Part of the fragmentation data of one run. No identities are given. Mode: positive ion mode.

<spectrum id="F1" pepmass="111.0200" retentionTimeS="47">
<mz>77.999 88.020 96.006 99.014 100.034 102.068 105.013</mz>
<intensity>73 52 54 46 100 12 48</intensity>
</spectrum>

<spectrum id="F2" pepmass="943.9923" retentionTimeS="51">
<mz>96.923 134.998 210.050 294.025 295.066 427.978 434.964 523.858 716.672 825.162 865.672 875.755 890.625 943.987</mz>
<intensity>19 19 26 20 19 24 21 25 25 19 24 21 21 100</intensity>
</spectrum>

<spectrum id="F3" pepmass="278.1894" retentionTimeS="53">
<mz>95.092 114.053 123.120 144.125 150.054 196.824 220.146 233.160 238.036 248.888 260.079 260.153 275.141 278.186</mz>
<intensity>32 23 31 32 32 4 24 31 24 32 18 41 18 100</intensity>
</spectrum>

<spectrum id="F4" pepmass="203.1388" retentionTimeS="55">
<mz>95.047 114.053 115.058 123.041 132.102 141.089 150.978 157.134 162.074 169.090 181.942 185.077 186.075 203.142</mz>
<intensity>53 100 39 33 43 47 44 46 54 45 39 44 44 51</intensity>
</spectrum>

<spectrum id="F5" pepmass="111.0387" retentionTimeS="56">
<mz>87.002 99.013</mz>
<intensity>33 100</intensity>
</spectrum>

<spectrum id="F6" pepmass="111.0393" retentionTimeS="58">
<mz>77.997 79.017 87.004 90.009 96.014 97.027 98.874 99.014 104.030 105.017</mz>
<intensity>73 85 80 89 100 99 16 72 50 76</intensity>
</spectrum>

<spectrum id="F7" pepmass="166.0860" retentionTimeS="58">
<mz>87.041 107.046 109.063 120.082 121.086 130.966 131.109 143.994 149.045 166.084</mz>
<intensity>37 40 39 100 29 26 29 42 37 86</intensity>
</spectrum>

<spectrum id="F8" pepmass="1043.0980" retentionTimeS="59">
<mz>90.976 105.068 122.098 123.105 299.057 608.011 677.987 729.984 740.858 756.599 762.429 922.013 922.979 936.052</mz>
<intensity>21 19 100 27 20 16 19 21 20 19 21 50 17 19</intensity>
</spectrum>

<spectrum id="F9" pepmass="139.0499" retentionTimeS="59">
<mz>84.958 98.953 102.969 102.996 112.043 116.965 120.988 121.036</mz>
<intensity>100 36 72 9 32 20 26 27</intensity>
</spectrum>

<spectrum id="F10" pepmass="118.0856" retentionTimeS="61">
<mz>99.954 118.086</mz>
<intensity>18 100</intensity>
</spectrum>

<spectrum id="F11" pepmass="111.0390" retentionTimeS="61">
<mz>87.002 88.023 89.003 89.020 89.900 96.012 97.009 97.023 98.973 99.011 100.032 107.862 108.961 109.044</mz>
<intensity>28 42 33 28 12 75 28 38 16 100 13 34 31 37</intensity>
</spectrum>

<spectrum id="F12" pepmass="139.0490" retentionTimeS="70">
<mz>80.951 84.940 84.960 95.059 102.971 111.084 114.968 116.965 120.979 121.040 122.037 139.048</mz>
<intensity>80 59 63 48 100 33 41 76 40 78 48 75</intensity>
</spectrum>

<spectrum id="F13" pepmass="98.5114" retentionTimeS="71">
<mz>87.008</mz>
<intensity>100</intensity>
</spectrum>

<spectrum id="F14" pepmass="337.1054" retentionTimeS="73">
<mz>115.085 129.100 159.118 172.075 173.089 182.079 236.107 238.051 256.131 269.971 279.138 316.896 319.285 337.103</mz>
<intensity>44 26 27 35 30 25 29 25 30 33 38 36 33 100</intensity>
</spectrum>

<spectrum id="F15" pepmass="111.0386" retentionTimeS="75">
<mz>79.029 87.003 88.023 96.011 97.035 99.013 100.036</mz>
<intensity>21 64 100 53 69 56 86</intensity>
</spectrum>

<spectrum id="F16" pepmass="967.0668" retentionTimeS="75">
<mz>227.074 310.187 377.153 540.883 594.993 627.512 657.980 666.144 729.544 761.232 772.003 896.418 922.012 923.045</mz>
<intensity>38 32 30 43 37 38 31 57 33 30 34 46 100 29</intensity>
</spectrum>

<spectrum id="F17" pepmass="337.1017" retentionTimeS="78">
<mz>134.977 145.050 166.084 205.120 206.092 208.138 229.944 247.970 265.162 277.102 294.100 319.332 332.890 337.104</mz>
<intensity>41 29 41 21 18 42 41 28 20 33 36 19 36 100</intensity>
</spectrum>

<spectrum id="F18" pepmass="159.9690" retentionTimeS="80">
<mz>97.966 113.961 114.123 118.064 123.045 123.078 131.976 132.975 141.090 141.957 142.092 143.994 159.967</mz>
<intensity>89 100 16 66 16 31 31 48 40 91 42 48 73</intensity>
</spectrum>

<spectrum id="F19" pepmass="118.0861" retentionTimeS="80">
<mz>93.936 118.086</mz>
<intensity>38 100</intensity>
</spectrum>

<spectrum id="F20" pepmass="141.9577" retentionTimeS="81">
<mz>88.025 97.027 125.095</mz>
<intensity>92 64 100</intensity>
</spectrum>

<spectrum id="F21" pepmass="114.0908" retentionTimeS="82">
<mz>97.062 114.092</mz>
<intensity>29 100</intensity>
</spectrum>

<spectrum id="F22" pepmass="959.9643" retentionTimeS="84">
<mz>133.008 175.043 188.077 351.160 376.806 559.008 754.632 778.491 805.449 849.465 881.601 938.444 957.994 959.963</mz>
<intensity>21 26 29 25 21 28 22 22 28 32 22 25 21 100</intensity>
</spectrum>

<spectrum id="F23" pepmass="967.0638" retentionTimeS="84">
<mz>249.080 345.151 358.225 423.859 565.960 581.921 597.581 649.852 663.034 677.966 754.239 763.642 922.004 923.028</mz>
<intensity>30 32 28 40 46 41 29 43 35 28 45 35 100 36</intensity>
</spectrum>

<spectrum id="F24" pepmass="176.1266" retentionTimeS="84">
<mz>97.064 97.967 124.084 128.955 131.969 141.095 142.094 154.963 157.973 158.015 158.961 159.068 159.101 159.966</mz>
<intensity>47 55 42 50 15 100 51 41 49 55 49 45 16 50</intensity>
</spectrum>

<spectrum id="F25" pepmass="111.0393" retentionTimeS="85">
<mz>78.001 88.029 91.025 92.989 99.009 100.032 107.881</mz>
<intensity>79 79 79 57 100 100 27</intensity>
</spectrum>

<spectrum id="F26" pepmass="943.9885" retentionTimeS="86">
<mz>330.945 451.487 467.152 509.758 528.034 535.129 596.910 726.690 760.766 824.295 829.955 842.031 878.034 943.988</mz>
<intensity>28 35 21 22 21 19 20 20 23 23 27 23 19 100</intensity>
</spectrum>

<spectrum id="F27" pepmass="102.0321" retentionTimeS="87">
<mz>79.019 88.008 88.021 98.032</mz>
<intensity>50 41 100 31</intensity>
</spectrum>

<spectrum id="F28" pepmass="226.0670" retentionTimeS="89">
<mz>81.103 105.068 114.094 124.079 149.054 154.043 159.078 160.944 167.069 171.104 180.153 189.123 209.142 226.071</mz>
<intensity>34 34 34 32 31 30 37 27 27 35 26 25 34 100</intensity>
</spectrum>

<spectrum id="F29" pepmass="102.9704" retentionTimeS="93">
<mz>79.019 97.030 100.036</mz>
<intensity>36 100 52</intensity>
</spectrum>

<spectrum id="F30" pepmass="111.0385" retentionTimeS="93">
<mz>80.019 87.003 88.025 89.026 96.007 97.028 97.095 99.012 108.015</mz>
<intensity>60 93 47 63 50 100 17 92 52</intensity>
</spectrum>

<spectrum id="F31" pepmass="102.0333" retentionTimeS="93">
<mz>87.941 88.025 97.029</mz>
<intensity>8 100 71</intensity>
</spectrum>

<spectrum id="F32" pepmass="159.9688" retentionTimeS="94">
<mz>95.088 97.971 113.966 125.013 126.038 131.973 141.091 141.960 142.930 148.977 159.966</mz>
<intensity>41 84 76 56 43 61 41 43 21 68 100</intensity>
</spectrum>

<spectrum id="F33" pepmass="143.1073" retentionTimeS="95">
<mz>97.969 111.038 115.966 116.974 125.097 125.989 126.100 143.104</mz>
<intensity>31 57 46 56 100 34 30 57</intensity>
</spectrum>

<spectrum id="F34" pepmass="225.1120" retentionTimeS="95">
<mz>98.014 114.092 141.959 143.032 159.967 170.977 177.978 179.058 191.072</mz>
<intensity>5 100 37 50 56 34 51 38 55</intensity>
</spectrum>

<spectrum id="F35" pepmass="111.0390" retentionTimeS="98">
<mz>87.006 96.009 99.011 111.042</mz>
<intensity>61 100 61 67</intensity>
</spectrum>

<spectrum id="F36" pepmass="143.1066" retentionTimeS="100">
<mz>84.963 97.101 102.068 103.051 106.943 106.960 108.959 125.095 126.100 143.105</mz>
<intensity>31 25 27 29 23 41 20 46 33 100</intensity>
</spectrum>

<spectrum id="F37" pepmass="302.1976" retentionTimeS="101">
<mz>102.088 111.116 113.053 114.053 115.089 125.095 130.112 141.099 172.057 175.108 256.166 266.264 285.082 286.082</mz>
<intensity>72 75 72 89 96 86 71 100 65 65 74 92 71 76</intensity>
</spectrum>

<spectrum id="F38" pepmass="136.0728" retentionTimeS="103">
<mz>80.744 117.954 136.076</mz>
<intensity>25 29 100</intensity>
</spectrum>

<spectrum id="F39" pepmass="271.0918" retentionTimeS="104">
<mz>125.029 139.085 140.068 142.052 159.063 159.985 162.976 183.111 209.089 211.117 229.082 231.085 253.077 271.088</mz>
<intensity>21 20 23 13 14 19 15 22 24 31 52 15 22 100</intensity>
</spectrum>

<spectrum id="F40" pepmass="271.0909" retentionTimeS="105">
<mz>99.044 114.060 125.038 139.091 178.981 183.078 183.109 226.075 229.083 229.119 230.089 252.855 253.213 254.132</mz>
<intensity>23 24 31 21 23 22 32 23 100 26 34 25 24 23</intensity>
</spectrum>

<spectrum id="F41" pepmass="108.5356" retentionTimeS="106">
<mz>87.000 89.981 90.947 96.009 97.027</mz>
<intensity>80 72 98 45 100</intensity>
</spectrum>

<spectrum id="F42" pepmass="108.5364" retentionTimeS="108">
<mz>87.000 90.951 96.010</mz>
<intensity>23 57 100</intensity>
</spectrum>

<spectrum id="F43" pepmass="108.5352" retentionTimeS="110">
<mz>81.936 89.606 97.015 97.537 98.512 98.659 98.910 99.539</mz>
<intensity>24 13 34 5 100 16 12 18</intensity>
</spectrum>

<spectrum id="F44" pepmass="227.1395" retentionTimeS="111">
<mz>83.086 85.062 95.082 105.032 108.085 123.078 127.087 131.978 149.064 166.145 167.113 196.122 211.166 227.141</mz>
<intensity>51 40 49 100 47 37 53 41 45 56 40 46 44 43</intensity>
</spectrum>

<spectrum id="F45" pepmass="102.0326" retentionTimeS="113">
<mz>84.958 88.025 88.040 88.057 92.019 97.026</mz>
<intensity>32 100 19 13 47 41</intensity>
</spectrum>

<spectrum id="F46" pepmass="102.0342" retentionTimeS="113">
<mz>84.956 88.022 97.027</mz>
<intensity>24 100 92</intensity>
</spectrum>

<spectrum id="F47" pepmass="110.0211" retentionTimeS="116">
<mz>87.003 99.015 99.056 99.106 100.016 110.020</mz>
<intensity>100 53 19 11 31 49</intensity>
</spectrum>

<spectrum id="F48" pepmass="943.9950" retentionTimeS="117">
<mz>325.156 383.134 472.188 568.936 648.121 677.221 708.892 719.064 724.072 751.207 844.409 871.396 878.311 943.991</mz>
<intensity>15 14 15 14 14 12 13 13 14 13 17 13 22 100</intensity>
</spectrum>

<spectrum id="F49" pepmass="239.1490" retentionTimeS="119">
<mz>86.943 89.059 119.088 121.041 129.103 132.085 133.081 143.089 178.112 203.039 221.159 222.073 223.110 239.147</mz>
<intensity>37 32 39 43 33 35 40 47 32 34 38 41 37 100</intensity>
</spectrum>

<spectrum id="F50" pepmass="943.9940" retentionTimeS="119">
<mz>188.075 191.094 241.113 383.079 403.096 511.039 639.239 656.091 751.474 773.270 850.439 868.078 900.704 943.991</mz>
<intensity>28 29 31 28 34 36 28 30 28 30 29 38 35 100</intensity>
</spectrum>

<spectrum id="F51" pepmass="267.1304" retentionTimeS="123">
<mz>81.073 113.967 120.086 121.040 131.973 134.099 149.135 204.114 223.141 226.144 226.913 249.122 249.155 267.131</mz>
<intensity>18 19 31 30 23 17 23 23 17 22 21 20 20 100</intensity>
</spectrum>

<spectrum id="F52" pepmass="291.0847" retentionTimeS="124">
<mz>109.079 123.047 131.071 139.061 140.047 153.051 167.116 169.087 182.085 188.069 207.061 209.011 247.079 249.085</mz>
<intensity>68 100 75 96 69 70 78 77 79 79 78 81 75 73</intensity>
</spectrum>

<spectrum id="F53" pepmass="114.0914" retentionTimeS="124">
<mz>97.062 114.092</mz>
<intensity>28 100</intensity>
</spectrum>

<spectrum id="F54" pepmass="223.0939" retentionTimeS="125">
<mz>130.087 132.083 156.049 163.070 170.058 176.075 187.059 201.981 205.081 205.121 206.987 207.144 217.077 223.090</mz>
<intensity>58 39 4 46 28 14 34 24 37 27 27 32 36 100</intensity>
</spectrum>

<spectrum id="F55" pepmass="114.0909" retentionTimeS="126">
<mz>90.875 94.044 114.089</mz>
<intensity>21 17 100</intensity>
</spectrum>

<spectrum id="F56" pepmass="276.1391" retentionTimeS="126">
<mz>116.037 136.040 141.091 155.075 157.079 162.041 184.079 188.070 202.091 205.098 216.091 257.154 265.111 276.143</mz>
<intensity>35 30 32 31 32 54 98 100 54 69 30 55 34 48</intensity>
</spectrum>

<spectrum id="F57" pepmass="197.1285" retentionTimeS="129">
<mz>109.104 140.043 164.010 166.043 169.131</mz>
<intensity>87 100 17 35 82</intensity>
</spectrum>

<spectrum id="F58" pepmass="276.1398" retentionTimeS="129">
<mz>81.069 86.097 98.062 116.032 144.063 184.079 185.074 188.078 202.091 203.090 240.065 247.786 271.041 276.138</mz>
<intensity>42 48 54 74 47 63 43 50 100 40 49 49 54 70</intensity>
</spectrum>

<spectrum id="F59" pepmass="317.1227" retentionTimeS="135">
<mz>102.092 159.112 166.061 167.068 187.104 193.017 201.005 208.084 209.081 219.103 263.086 281.105 299.102 315.207</mz>
<intensity>45 52 46 63 40 41 42 46 57 40 100 48 40 48</intensity>
</spectrum>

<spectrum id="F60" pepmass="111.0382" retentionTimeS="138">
<mz>87.005 96.009 99.009 99.023 102.036 108.019</mz>
<intensity>100 51 52 16 41 75</intensity>
</spectrum>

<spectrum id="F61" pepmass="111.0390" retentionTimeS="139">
<mz>74.974 87.004 88.023 96.009</mz>
<intensity>100 69 95 76</intensity>
</spectrum>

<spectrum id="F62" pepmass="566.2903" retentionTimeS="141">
<mz>165.051 182.082 198.146 211.103 239.159 257.157 287.038 322.166 385.214 403.227 446.478 533.287 548.297 566.290</mz>
<intensity>15 18 16 16 18 19 16 23 15 21 15 16 15 100</intensity>
</spectrum>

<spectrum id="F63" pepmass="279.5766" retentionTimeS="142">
<mz>127.044 159.083 170.050 170.998 185.077 202.046 207.144 223.052 259.066 261.026 263.097 268.073 268.159 277.073</mz>
<intensity>57 63 80 55 91 67 63 58 100 62 64 95 60 59</intensity>
</spectrum>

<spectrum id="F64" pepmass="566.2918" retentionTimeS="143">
<mz>157.136 202.074 232.072 320.908 321.095 377.119 377.219 428.188 479.673 501.159 529.049 529.785 535.980 566.287</mz>
<intensity>51 57 40 40 50 41 42 42 43 41 42 42 43 100</intensity>
</spectrum>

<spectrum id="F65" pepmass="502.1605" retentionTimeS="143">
<mz>179.082 185.082 194.037 230.068 256.081 266.118 283.156 312.949 333.093 381.738 392.033 422.056 499.159 502.166</mz>
<intensity>64 58 58 54 74 62 52 100 74 83 67 63 53 96</intensity>
</spectrum>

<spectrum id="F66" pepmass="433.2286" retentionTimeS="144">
<mz>175.074 184.071 185.056 203.063 231.168 249.089 266.118 269.051 284.122 285.120 302.136 303.142 379.233 433.232</mz>
<intensity>35 26 34 40 47 27 23 22 80 38 100 28 23 28</intensity>
</spectrum>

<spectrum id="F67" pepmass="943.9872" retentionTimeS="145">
<mz>253.207 289.130 309.134 309.197 318.143 321.039 354.072 355.934 423.123 500.719 560.203 714.853 754.054 943.992</mz>
<intensity>43 52 38 43 35 41 35 41 35 49 39 43 51 100</intensity>
</spectrum>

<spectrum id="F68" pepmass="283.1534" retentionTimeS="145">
<mz>114.070 143.106 201.075 220.137 225.129 239.034 243.133 248.215 248.249 263.121 266.128 266.949 274.189 283.154</mz>
<intensity>41 45 48 39 47 48 36 43 36 49 41 39 48 100</intensity>
</spectrum>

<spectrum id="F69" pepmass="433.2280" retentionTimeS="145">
<mz>125.069 193.062 203.062 203.084 231.169 284.124 285.126 302.134 303.141 346.172 380.221 396.173 415.220 433.233</mz>
<intensity>19 21 43 19 32 100 20 77 21 20 22 20 26 55</intensity>
</spectrum>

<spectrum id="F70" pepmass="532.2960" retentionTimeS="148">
<mz>182.082 183.111 184.075 185.158 187.095 197.126 201.011 213.156 222.073 328.188 416.232 514.292 522.776 532.296</mz>
<intensity>31 29 28 33 33 28 31 63 33 51 29 49 35 100</intensity>
</spectrum>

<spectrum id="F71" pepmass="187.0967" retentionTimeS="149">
<mz>83.049 124.082 141.090 147.078 151.071 163.011 163.029 166.000 169.086 171.098 187.100</mz>
<intensity>45 35 51 57 48 65 45 36 32 49 100</intensity>
</spectrum>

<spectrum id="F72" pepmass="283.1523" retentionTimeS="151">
<mz>99.046 114.092 139.110 165.089 182.082 209.132 214.112 235.049 243.096 247.129 249.114 249.144 265.142 283.152</mz>
<intensity>20 17 14 18 15 23 18 15 16 16 19 16 28 100</intensity>
</spectrum>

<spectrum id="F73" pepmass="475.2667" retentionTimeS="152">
<mz>143.115 186.068 197.131 225.135 238.128 253.096 254.093 285.163 318.984 341.156 397.262 434.703 460.268 473.279</mz>
<intensity>86 78 100 80 96 79 76 80 82 88 100 88 82 76</intensity>
</spectrum>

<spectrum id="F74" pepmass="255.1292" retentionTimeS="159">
<mz>111.083 137.094 145.077 163.077 170.022 179.141 195.052 195.102 196.097 209.144 211.091 239.181 253.213 255.131</mz>
<intensity>69 40 46 38 41 41 74 91 100 44 42 38 47 46</intensity>
</spectrum>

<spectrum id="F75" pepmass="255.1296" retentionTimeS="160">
<mz>83.020 99.046 152.997 162.053 173.167 175.111 178.115 195.099 196.103 213.167 221.067 221.114 235.982 239.160</mz>
<intensity>29 34 38 33 28 40 36 100 28 41 27 37 27 32</intensity>
</spectrum>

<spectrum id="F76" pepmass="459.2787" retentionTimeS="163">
<mz>88.042 89.062 101.065 133.086 135.116 162.099 166.084 175.101 177.111 328.207 371.224 411.279 451.728 457.290</mz>
<intensity>79 82 97 80 79 83 78 91 92 100 82 78 79 86</intensity>
</spectrum>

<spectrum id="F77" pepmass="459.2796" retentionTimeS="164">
<mz>89.059 100.040 120.082 177.111 195.099 211.152 225.111 226.108 235.080 240.986 287.096 344.214 402.131 459.279</mz>
<intensity>100 51 58 84 47 47 55 57 52 57 54 46 62 98</intensity>
</spectrum>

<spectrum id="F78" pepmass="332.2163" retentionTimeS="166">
<mz>128.113 149.059 173.129 187.067 199.177 201.126 219.102 230.138 235.040 237.095 285.119 329.105 330.078 332.215</mz>
<intensity>40 84 100 37 38 47 53 34 41 39 40 35 35 43</intensity>
</spectrum>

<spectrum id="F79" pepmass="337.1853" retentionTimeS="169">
<mz>89.058 127.069 139.110 151.066 152.988 156.140 182.117 187.084 195.127 221.224 279.122 322.312 335.198 337.186</mz>
<intensity>50 49 70 53 51 58 56 48 60 58 51 50 59 100</intensity>
</spectrum>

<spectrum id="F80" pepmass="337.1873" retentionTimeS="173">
<mz>93.041 117.062 139.116 141.087 143.120 147.112 176.012 178.059 213.153 237.034 260.153 318.088 327.091 337.186</mz>
<intensity>30 22 23 23 22 28 27 24 26 27 22 29 31 100</intensity>
</spectrum>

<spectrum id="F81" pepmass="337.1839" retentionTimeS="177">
<mz>101.059 109.102 120.079 139.110 156.136 169.033 205.087 230.080 236.126 258.082 279.202 300.972 302.958 319.162</mz>
<intensity>76 78 100 66 70 86 70 66 93 71 68 74 86 68</intensity>
</spectrum>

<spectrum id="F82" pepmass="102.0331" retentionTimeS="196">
<mz>79.019 82.023 88.023 90.907 91.025 97.029</mz>
<intensity>100 88 76 27 73 77</intensity>
</spectrum>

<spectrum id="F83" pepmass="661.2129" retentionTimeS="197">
<mz>105.075 149.059 163.070 181.050 182.057 199.062 212.101 279.086 341.050 349.041 431.180 504.146 637.843 650.284</mz>
<intensity>81 60 58 100 64 75 54 60 56 52 52 60 56 55</intensity>
</spectrum>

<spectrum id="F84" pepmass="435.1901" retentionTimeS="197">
<mz>103.055 107.049 107.065 108.054 121.071 132.964 133.068 139.052 191.124 212.054 212.115 336.221 365.741 435.194</mz>
<intensity>6 47 8 7 6 7 6 19 6 6 6 7 7 100</intensity>
</spectrum>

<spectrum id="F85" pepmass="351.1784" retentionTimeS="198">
<mz>84.083 103.039 151.110 192.066 201.987 208.142 231.055 269.140 304.191 333.130 335.180 349.187 349.245 351.179</mz>
<intensity>29 29 33 35 33 33 31 29 30 32 63 42 30 100</intensity>
</spectrum>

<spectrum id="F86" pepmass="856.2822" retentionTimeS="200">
<mz>169.131 181.049 182.882 205.056 219.024 246.146 308.056 313.091 325.093 497.162 752.189 816.797 853.452 856.281</mz>
<intensity>58 100 60 47 47 47 56 74 54 60 47 54 47 69</intensity>
</spectrum>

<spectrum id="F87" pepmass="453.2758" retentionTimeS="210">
<mz>88.111 133.088 211.143 295.209 302.104 341.164 381.148 393.227 405.208 414.903 433.267 437.918 451.267 453.280</mz>
<intensity>43 35 43 43 40 36 43 52 38 46 36 42 49 100</intensity>
</spectrum>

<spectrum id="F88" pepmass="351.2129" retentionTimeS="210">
<mz>96.081 110.087 140.066 165.094 167.028 192.065 194.126 204.154 234.102 297.108 317.159 325.088 333.198 351.213</mz>
<intensity>14 15 18 17 14 16 18 17 14 15 14 21 18 100</intensity>
</spectrum>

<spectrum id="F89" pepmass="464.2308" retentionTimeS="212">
<mz>108.050 214.071 227.136 233.048 245.024 271.071 288.752 289.185 308.090 405.212 433.205 435.919 461.221 464.231</mz>
<intensity>52 66 49 49 61 51 57 53 51 50 63 64 54 100</intensity>
</spectrum>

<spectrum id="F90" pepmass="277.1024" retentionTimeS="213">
<mz>91.052 117.069 158.107 203.088 205.101 205.158 207.050 209.098 235.061 246.923 251.076 259.154 272.841 277.105</mz>
<intensity>28 31 25 29 22 23 22 26 19 23 20 29 22 100</intensity>
</spectrum>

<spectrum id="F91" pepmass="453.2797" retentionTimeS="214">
<mz>134.106 155.072 191.067 217.097 228.164 234.075 249.102 265.050 280.133 379.203 435.330 450.943 451.270 453.281</mz>
<intensity>48 72 47 56 52 50 48 52 53 50 51 64 76 100</intensity>
</spectrum>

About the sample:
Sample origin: Homo sapiens
MS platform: maXis
Sample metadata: method: C18 positive ESI, maXis Q-TOF; treatment: personal products resumed; material: skin swab, Foot; clinical group: healthy; time: week 9
Data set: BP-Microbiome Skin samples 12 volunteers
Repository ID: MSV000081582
